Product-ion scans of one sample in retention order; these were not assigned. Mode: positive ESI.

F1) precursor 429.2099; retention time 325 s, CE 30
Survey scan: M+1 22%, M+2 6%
86.9858:27 99.0567:25 161.1042:31 173.1061:24 194.9718:25 302.7888:100 334.0475:28 399.8882:32

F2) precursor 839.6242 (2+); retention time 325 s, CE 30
142.7047:20 174.4129:25 213.6700:100 247.9574:22 288.7751:25 352.0877:22 400.3052:23 425.1476:24 430.3333:23 918.8489:26 1328.2854:27 1444.0026:26 1627.3611:25

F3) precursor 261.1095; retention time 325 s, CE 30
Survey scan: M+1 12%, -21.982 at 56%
52.8927:40 52.8985:36 53.0769:36 159.9745:44 261.1104:100

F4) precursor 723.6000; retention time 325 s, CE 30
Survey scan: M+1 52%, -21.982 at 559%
92.8701:4 127.9292:5 262.8511:5 277.8974:5 302.7924:26 404.3415:5 437.4566:5 701.3387:9 723.5994:100

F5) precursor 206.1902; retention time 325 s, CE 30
62.0776:9 138.1271:9 160.9635:10 183.0371:11 188.1066:19 206.1902:100

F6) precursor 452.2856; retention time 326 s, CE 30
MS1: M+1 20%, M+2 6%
53.9857:26 60.9037:26 60.9455:23 221.2119:23 276.1640:25 302.7941:100 368.0547:22 450.3220:24

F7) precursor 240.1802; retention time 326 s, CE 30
62.0855:44 62.0871:53 73.0289:100 83.9620:44 89.0601:96 133.0863:65 141.1783:43 195.1227:95 197.1501:40

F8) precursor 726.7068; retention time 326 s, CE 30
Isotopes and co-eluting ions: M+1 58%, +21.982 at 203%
58.9743:26 65.9028:25 75.1055:27 78.0406:33 103.1358:29 105.9692:28 147.8783:25 181.9853:27 196.9768:29 302.7961:100 319.9734:32 342.3548:32 381.3821:52 395.6528:28 477.6914:33 515.7478:31 631.8218:32 701.0042:42

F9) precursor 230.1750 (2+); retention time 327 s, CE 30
59.2849:41 66.3215:38 67.6889:39 170.1174:49 189.0281:38 191.5865:43 195.1378:88 213.1120:53 213.4021:86 213.4150:100 218.5324:39 230.1755:94 245.4531:44 292.9842:43 302.7976:80 312.0290:40 422.8825:40 439.9146:50

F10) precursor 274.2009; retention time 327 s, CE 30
88.0759:100 89.1260:77 135.9860:98 247.0573:73

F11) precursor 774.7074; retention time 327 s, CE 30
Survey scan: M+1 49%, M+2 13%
74.0969:100 243.7390:6 246.0506:8 384.3252:22 395.3661:8 452.1387:7 507.4102:7 525.3574:9 583.4062:7 599.9487:7 621.2174:8 750.4762:8 762.1870:7

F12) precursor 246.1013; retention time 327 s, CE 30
60.0382:100 223.0693:100

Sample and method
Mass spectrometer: Thermo Q Exactive HF-X Orbitrap
Run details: method: data-dependent MS2, positive mode; run type: pooled QC; material: Hep3B Cells; chromatography: Reversed phase; Thermo Accucore C30 (150 x 2.1mm,2.6um)
Data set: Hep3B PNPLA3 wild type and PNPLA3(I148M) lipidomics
